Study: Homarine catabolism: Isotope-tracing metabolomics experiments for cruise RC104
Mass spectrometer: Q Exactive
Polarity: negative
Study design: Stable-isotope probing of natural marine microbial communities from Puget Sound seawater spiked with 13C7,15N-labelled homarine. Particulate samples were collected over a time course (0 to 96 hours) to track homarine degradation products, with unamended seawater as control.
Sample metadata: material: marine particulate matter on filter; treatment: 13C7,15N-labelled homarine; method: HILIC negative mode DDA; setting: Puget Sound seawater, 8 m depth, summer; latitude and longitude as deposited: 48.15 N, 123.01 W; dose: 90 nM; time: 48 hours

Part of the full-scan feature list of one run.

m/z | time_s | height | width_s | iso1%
214.081 | 1128 | 1.4e5 | 15 | -
118.941 | 1130 | 1.3e5 | 5 | -
61.017 | 1130 | 1.1e5 | 9 | -
61.995 | 1132 | 1.7e6 | 7 | -
145.051 | 1134 | 1.4e5 | 6 | -
61.017 | 1137 | 1.2e5 | 7 | -
61.001 | 1143 | 1.2e5 | 17 | -
131.035 | 1143 | 1.1e5 | 12 | -
94.992 | 1146 | 2.5e5 | 63 | -
76.990 | 1146 | 2.3e5 | 269 | -
214.080 | 1151 | 1.3e5 | 18 | -
61.017 | 1152 | 1.5e5 | 13 | -
131.035 | 1152 | 1.3e5 | 9 | -
82.040 | 1156 | 1.3e5 | 116 | -
61.017 | 1160 | 1.1e5 | 11 | -
86.023 | 1164 | 1.2e5 | 70 | -
145.051 | 1165 | 2.1e5 | 12 | -
131.035 | 1165 | 1.2e5 | 7 | -
130.040 | 1165 | 1.1e5 | 21 | -
214.080 | 1167 | 1.3e5 | 20 | -
61.987 | 1172 | 7.9e5 | 17 | -
173.103 | 1172 | 1.3e5 | 44 | 8
61.000 | 1175 | 1.3e5 | 9 | -
214.081 | 1176 | 1.2e5 | 16 | -
61.001 | 1179 | 1.1e5 | 8 | -
131.035 | 1181 | 1.2e5 | 14 | -
61.001 | 1182 | 1.1e5 | 12 | -
61.987 | 1186 | 7.6e5 | 7 | -
214.081 | 1186 | 1.1e5 | 8 | -
145.051 | 1192 | 1.9e5 | 21 | -
61.017 | 1193 | 1.6e5 | 12 | -
76.990 | 1197 | 2.2e5 | 58 | -
214.081 | 1199 | 1.2e5 | 19 | -
61.987 | 1203 | 8.1e5 | 19 | -
61.000 | 1203 | 1.5e5 | 11 | -
107.024 | 1207 | 1.3e5 | 17 | -
131.035 | 1207 | 1.0e5 | 19 | -
61.017 | 1211 | 1.1e5 | 17 | -
214.081 | 1213 | 1.3e5 | 25 | -
61.000 | 1215 | 1.3e5 | 15 | -
